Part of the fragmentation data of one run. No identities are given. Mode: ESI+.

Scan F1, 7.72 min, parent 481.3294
strong (>30%): 481.329
medium (5-30%): 463.319

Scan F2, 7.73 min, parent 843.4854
strong (>30%): 843.486 184.073
medium (5-30%): 519.293 365.230 273.181 313.274 841.477 314.281 569.300 289.181

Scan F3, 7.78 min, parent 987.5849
strong (>30%): 987.586 985.571
medium (5-30%): 983.557 984.553
weak (<5%): 335.260 184.070

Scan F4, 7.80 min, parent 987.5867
strong (>30%): 987.583 985.572
medium (5-30%): 984.555 983.551
weak (<5%): 335.257 184.074

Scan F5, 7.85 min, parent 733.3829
strong (>30%): 507.364 508.370
medium (5-30%): 184.072 733.384 269.134 495.156
weak (<5%): 313.270 509.370

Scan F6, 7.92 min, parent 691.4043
strong (>30%): 691.406
medium (5-30%): 519.288 184.072 413.182 520.295

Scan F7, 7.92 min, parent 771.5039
strong (>30%): 609.451 610.455
medium (5-30%): 771.514 611.455 184.073 195.003 517.405 769.379 211.146 595.469

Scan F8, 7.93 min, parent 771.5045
strong (>30%): 609.451 610.456
medium (5-30%): 771.506 195.004 611.456 517.400 535.410 184.072 591.445 173.134

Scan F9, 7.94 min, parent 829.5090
strong (>30%): 829.509 184.072
medium (5-30%): 535.287
weak (<5%): 536.294 313.273 185.078 645.472 769.458 827.503 659.361

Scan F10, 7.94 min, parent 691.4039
strong (>30%): 691.403
medium (5-30%): 413.175 184.072 519.296 155.103 313.271
weak (<5%): 414.179

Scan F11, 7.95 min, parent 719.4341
strong (>30%): 719.433
medium (5-30%): 519.292 441.209 520.295
weak (<5%): 184.073 313.276 442.220 165.128 335.253

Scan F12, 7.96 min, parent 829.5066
strong (>30%): 829.507
medium (5-30%): 184.072 535.289
weak (<5%): 536.291 645.469 827.525 313.274 259.206 185.075 537.301

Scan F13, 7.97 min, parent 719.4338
strong (>30%): 719.435
medium (5-30%): 441.211 519.293
weak (<5%): 184.073

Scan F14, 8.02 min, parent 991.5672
strong (>30%): 991.562
medium (5-30%): 989.594 987.577 988.588 988.539 341.312 339.291

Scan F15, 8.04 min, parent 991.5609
strong (>30%): 991.561
weak (<5%): 987.582 989.564 988.602 681.342 988.545

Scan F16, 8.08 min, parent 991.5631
strong (>30%): 991.563
medium (5-30%): 987.579
weak (<5%): 988.604 713.338

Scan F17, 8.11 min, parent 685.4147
strong (>30%): 685.415
medium (5-30%): 429.174 575.204 683.423 184.076
weak (<5%): 497.316

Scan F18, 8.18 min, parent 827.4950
strong (>30%): 827.494 184.073
medium (5-30%): 273.184 347.220 313.274 585.454 520.300 825.535 519.295 217.159

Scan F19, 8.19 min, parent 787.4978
strong (>30%): 184.072
medium (5-30%): 273.184 335.259 347.219 607.447 185.079 608.448 217.159 275.200 348.226

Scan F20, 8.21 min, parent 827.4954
strong (>30%): 827.491 184.073
medium (5-30%): 313.271 273.185 825.523 347.219 519.290 824.531 825.476 585.446

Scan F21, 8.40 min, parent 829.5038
strong (>30%): 827.494 829.507 184.074
medium (5-30%): 826.519 826.482 519.287 825.493
weak (<5%): 349.241 331.185 275.206

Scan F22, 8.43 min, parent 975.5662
strong (>30%): 975.568
weak (<5%): 681.347 682.350 353.264 697.339 644.015 813.499 313.272

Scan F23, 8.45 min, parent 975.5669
strong (>30%): 975.567
weak (<5%): 681.344 697.347 698.342 682.352 814.516 813.514 972.597 519.288

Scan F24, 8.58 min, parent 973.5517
strong (>30%): 973.549
medium (5-30%): 969.578 971.583 970.578

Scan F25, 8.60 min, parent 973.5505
strong (>30%): 973.547
medium (5-30%): 970.592 969.576 971.585

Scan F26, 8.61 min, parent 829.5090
strong (>30%): 829.509
medium (5-30%): 184.070 519.289 573.488 827.498
weak (<5%): 520.294 551.285 349.233

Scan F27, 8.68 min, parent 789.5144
strong (>30%): 184.074 335.258
medium (5-30%): 529.387 269.175 336.259 275.201 185.076 229.146 609.454 569.423

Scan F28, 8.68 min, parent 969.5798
strong (>30%): 969.578
weak (<5%): 967.566 713.332 829.499

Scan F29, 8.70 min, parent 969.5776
strong (>30%): 969.578
weak (<5%): 495.344 713.336 967.542 829.508

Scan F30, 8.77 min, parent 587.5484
strong (>30%): 533.255 587.552
medium (5-30%): 460.227 505.224 564.237 461.239 447.214 492.252 565.284 431.189

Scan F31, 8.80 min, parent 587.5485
strong (>30%): 587.548 533.254
medium (5-30%): 505.220 447.222 460.227 461.232 564.239 491.244 492.250

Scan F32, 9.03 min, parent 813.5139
strong (>30%): 813.513 184.072
medium (5-30%): 519.294 535.290
weak (<5%): 635.463 520.297

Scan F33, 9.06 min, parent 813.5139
strong (>30%): 813.514
medium (5-30%): 519.293 535.289
weak (<5%): 184.073 520.297 536.291 335.256 317.208 521.299 537.300

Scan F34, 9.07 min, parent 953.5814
strong (>30%): 953.584
weak (<5%): 697.342 813.514 814.518 659.370 815.521 893.470

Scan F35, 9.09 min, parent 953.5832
strong (>30%): 953.582
weak (<5%): 697.344 659.362 813.512 814.518 698.351 791.525 347.095 815.509 335.259

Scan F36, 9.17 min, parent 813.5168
strong (>30%): 811.497 184.073
medium (5-30%): 813.509 629.477 753.468 259.203 313.273 519.293
weak (<5%): 333.242

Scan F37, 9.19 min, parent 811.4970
strong (>30%): 811.498
medium (5-30%): 184.072 519.294 533.272 259.205 753.472
weak (<5%): 629.474 315.193 313.274 520.292

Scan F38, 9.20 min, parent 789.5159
strong (>30%): 184.073
medium (5-30%): 335.258 219.175 609.452 275.201 610.458 185.076 349.239 336.260
weak (<5%): 220.177

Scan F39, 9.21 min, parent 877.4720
strong (>30%): 877.473
medium (5-30%): 583.251
weak (<5%): 811.501 808.588

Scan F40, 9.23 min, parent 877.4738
strong (>30%): 877.473
medium (5-30%): 583.258
weak (<5%): 621.233 622.234 584.253 585.257

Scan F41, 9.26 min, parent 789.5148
strong (>30%): 184.073
medium (5-30%): 275.201 335.259 609.448 185.076 349.238
weak (<5%): 610.452 198.972

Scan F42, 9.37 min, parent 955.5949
strong (>30%): 955.596
weak (<5%): 699.344 793.531

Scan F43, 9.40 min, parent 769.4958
strong (>30%): 184.073
medium (5-30%): 754.538 195.002
weak (<5%): 755.542 185.079

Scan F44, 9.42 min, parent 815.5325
strong (>30%): 813.512 184.073 815.528
medium (5-30%): 519.294 535.290 591.495 761.472 637.472 592.499 635.471

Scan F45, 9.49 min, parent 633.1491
strong (>30%): 633.149

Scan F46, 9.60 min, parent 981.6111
strong (>30%): 981.613
weak (<5%): 979.602 697.341 687.387 688.394

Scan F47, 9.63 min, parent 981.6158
strong (>30%): 981.614
weak (<5%): 979.615 697.336 643.288

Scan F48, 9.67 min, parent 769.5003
strong (>30%): 195.002 184.073
medium (5-30%): 769.500 597.489 575.506 767.479 598.497
weak (<5%): 313.272 643.293

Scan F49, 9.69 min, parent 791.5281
strong (>30%): 791.531 184.073
medium (5-30%): 535.286 198.974 497.312 536.294
weak (<5%): 621.302 609.453 498.319 185.076

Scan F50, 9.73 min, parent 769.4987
strong (>30%): 195.001 184.072 769.493
medium (5-30%): 597.483 766.480 575.501 598.490 519.289 611.466 176.991

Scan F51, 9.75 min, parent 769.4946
strong (>30%): 195.002 184.072
medium (5-30%): 769.489 597.489 598.483 335.258 577.520
weak (<5%): 767.522 185.071 441.234

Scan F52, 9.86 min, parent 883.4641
strong (>30%): 883.463
medium (5-30%): 605.232 607.252
weak (<5%): 606.229 305.976

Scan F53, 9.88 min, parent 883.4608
strong (>30%): 883.462
medium (5-30%): 605.235
weak (<5%): 607.253 606.243 881.516 608.266 270.988 880.500

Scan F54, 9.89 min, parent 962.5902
strong (>30%): 962.590
medium (5-30%): 681.344 683.357
weak (<5%): 736.536 799.539 682.348 684.364 800.535

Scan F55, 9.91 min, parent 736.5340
strong (>30%): 736.534
weak (<5%): 482.310 164.007 184.077

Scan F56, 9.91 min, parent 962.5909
strong (>30%): 962.590
medium (5-30%): 681.345 736.532 683.362 737.537 684.367
weak (<5%): 737.472 799.538 959.583 682.348

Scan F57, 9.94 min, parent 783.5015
strong (>30%): 184.073
medium (5-30%): 783.506 599.504 765.465 195.003 723.496
weak (<5%): 146.981 780.552 592.501

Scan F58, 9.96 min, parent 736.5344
strong (>30%): 736.534
weak (<5%): 164.008 597.490 598.484 575.504 695.455 733.529 482.308 574.481 184.074

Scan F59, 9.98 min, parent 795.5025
strong (>30%): 184.072 795.505 793.546 737.474 613.481
medium (5-30%): 736.537 614.481 782.568 517.276 738.486

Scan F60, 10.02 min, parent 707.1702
strong (>30%): 707.169
medium (5-30%): 705.506

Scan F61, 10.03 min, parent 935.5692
strong (>30%): 935.568
medium (5-30%): 195.002 681.355

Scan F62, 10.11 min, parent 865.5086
strong (>30%): 797.518 798.523
medium (5-30%): 799.527 519.292

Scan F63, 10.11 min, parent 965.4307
strong (>30%): 797.518 798.522 195.087
medium (5-30%): 799.526 519.297

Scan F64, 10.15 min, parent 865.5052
strong (>30%): 797.517 798.519
medium (5-30%): 799.526 519.293 520.292

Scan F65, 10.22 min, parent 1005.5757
strong (>30%): 937.588 938.589
medium (5-30%): 939.594

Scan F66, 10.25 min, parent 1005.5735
strong (>30%): 937.585 938.588
medium (5-30%): 939.592
weak (<5%): 940.602

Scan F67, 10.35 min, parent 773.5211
strong (>30%): 773.519 184.072
medium (5-30%): 519.296 195.003 495.292
weak (<5%): 771.520 520.296

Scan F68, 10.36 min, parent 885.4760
strong (>30%): 885.476
medium (5-30%): 607.249 605.230
weak (<5%): 184.076 881.645

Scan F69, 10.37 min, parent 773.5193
strong (>30%): 773.518 184.073
medium (5-30%): 519.294 495.294 195.002
weak (<5%): 520.295 771.514

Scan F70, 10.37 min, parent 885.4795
strong (>30%): 885.478
medium (5-30%): 605.239
weak (<5%): 882.649 607.247 606.234 882.477 881.658

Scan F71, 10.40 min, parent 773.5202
strong (>30%): 184.073 773.520
medium (5-30%): 195.002 595.469

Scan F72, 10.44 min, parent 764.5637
strong (>30%): 764.565
medium (5-30%): 184.073
weak (<5%): 195.000 761.589 620.473 718.455 120.966 482.315

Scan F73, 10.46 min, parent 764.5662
strong (>30%): 764.564
medium (5-30%): 184.074
weak (<5%): 195.003 761.544 762.585 164.013

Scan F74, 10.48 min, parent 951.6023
strong (>30%): 951.602
medium (5-30%): 681.340 184.072
weak (<5%): 789.555 682.351 673.395 790.560

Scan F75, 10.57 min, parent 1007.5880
strong (>30%): 939.600 940.605
medium (5-30%): 941.609

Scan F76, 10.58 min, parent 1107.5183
strong (>30%): 939.603 940.605
medium (5-30%): 941.616

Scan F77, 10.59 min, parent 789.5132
strong (>30%): 789.514
medium (5-30%): 787.535 184.072 533.273 511.286 787.611
weak (<5%): 613.480 614.481 512.291 534.280

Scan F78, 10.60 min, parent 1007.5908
strong (>30%): 939.600 940.607
medium (5-30%): 941.611

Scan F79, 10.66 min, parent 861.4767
strong (>30%): 861.476
medium (5-30%): 858.076 858.583 859.087 857.575 859.581 605.240 583.241
weak (<5%): 283.020 859.457

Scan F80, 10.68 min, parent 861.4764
strong (>30%): 861.479
medium (5-30%): 858.579 858.078 859.080 605.237 857.568 583.256 859.582
weak (<5%): 283.018 606.244

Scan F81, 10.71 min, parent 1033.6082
strong (>30%): 965.620 966.623
medium (5-30%): 967.626 861.473 862.487
weak (<5%): 968.622

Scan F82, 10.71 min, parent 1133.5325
strong (>30%): 965.619 966.623
medium (5-30%): 967.626
weak (<5%): 195.088 968.625

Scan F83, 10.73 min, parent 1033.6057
strong (>30%): 965.619 966.622
medium (5-30%): 967.628 862.481 861.474
weak (<5%): 863.484

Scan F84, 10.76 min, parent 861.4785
strong (>30%): 861.478
medium (5-30%): 605.237 583.255
weak (<5%): 801.554 858.586 584.257 859.076 859.575 270.986 606.236

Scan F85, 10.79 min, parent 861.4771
strong (>30%): 861.477
medium (5-30%): 605.235 801.552 583.255
weak (<5%): 802.553 606.243 584.256 858.588 775.532 607.247

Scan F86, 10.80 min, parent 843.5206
strong (>30%): 775.532 614.485 613.482 776.534
medium (5-30%): 615.486 840.498 777.539 353.271 579.284 841.495

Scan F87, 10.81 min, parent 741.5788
strong (>30%): 741.576 333.204 739.564
medium (5-30%): 331.188 334.207
weak (<5%): 332.204

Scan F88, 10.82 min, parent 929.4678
strong (>30%): 861.477 862.482
medium (5-30%): 863.481 801.553
weak (<5%): 929.465

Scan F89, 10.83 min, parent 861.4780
strong (>30%): 861.478
medium (5-30%): 605.240 583.251
weak (<5%): 606.242 584.259 801.551 270.985 329.029 859.082 607.245

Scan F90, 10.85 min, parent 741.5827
strong (>30%): 741.580 333.203
medium (5-30%): 739.562 331.188 334.209 332.189
weak (<5%): 739.457 598.485 597.500

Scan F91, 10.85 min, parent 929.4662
strong (>30%): 861.475 862.480
medium (5-30%): 863.474 862.643 864.480
weak (<5%): 929.461

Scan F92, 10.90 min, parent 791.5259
strong (>30%): 791.532
medium (5-30%): 535.288 349.201 511.283
weak (<5%): 788.623 789.570 184.072 771.566 317.888

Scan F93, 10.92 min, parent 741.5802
strong (>30%): 741.581 333.203
medium (5-30%): 739.567 334.209 331.193

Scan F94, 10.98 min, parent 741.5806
strong (>30%): 741.580 333.203
medium (5-30%): 334.208 739.562 331.188
weak (<5%): 738.541

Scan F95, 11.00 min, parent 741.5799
strong (>30%): 741.579 333.203
medium (5-30%): 334.206 739.561 331.188

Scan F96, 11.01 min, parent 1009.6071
strong (>30%): 941.619 942.619
medium (5-30%): 943.623
weak (<5%): 944.618

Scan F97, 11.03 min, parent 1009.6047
strong (>30%): 941.617 942.623
medium (5-30%): 943.627
weak (<5%): 226.952

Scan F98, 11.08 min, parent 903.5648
strong (>30%): 903.564 625.266 626.269 538.256 565.244
medium (5-30%): 537.250 607.256 566.248 885.554 886.550

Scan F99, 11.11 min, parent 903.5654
strong (>30%): 903.566 625.265 626.268 565.243 538.255
medium (5-30%): 885.552 537.252 566.250 886.557 627.273

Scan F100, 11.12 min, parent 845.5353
strong (>30%): 777.551 778.551
medium (5-30%): 779.558 521.306
weak (<5%): 799.532

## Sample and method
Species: Camellia sinensis
Mass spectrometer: maXis
Brand: Salada
Extract: ethanol-water (19:1)
Method: C18 RP-UHPLC, maXis Impact HD, ESI positive
Material: dry tea leaves
Treatment: no brewing (dry leaves)
Strain: Green tea
Project: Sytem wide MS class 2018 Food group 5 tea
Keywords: tea, food, GFOP
Repository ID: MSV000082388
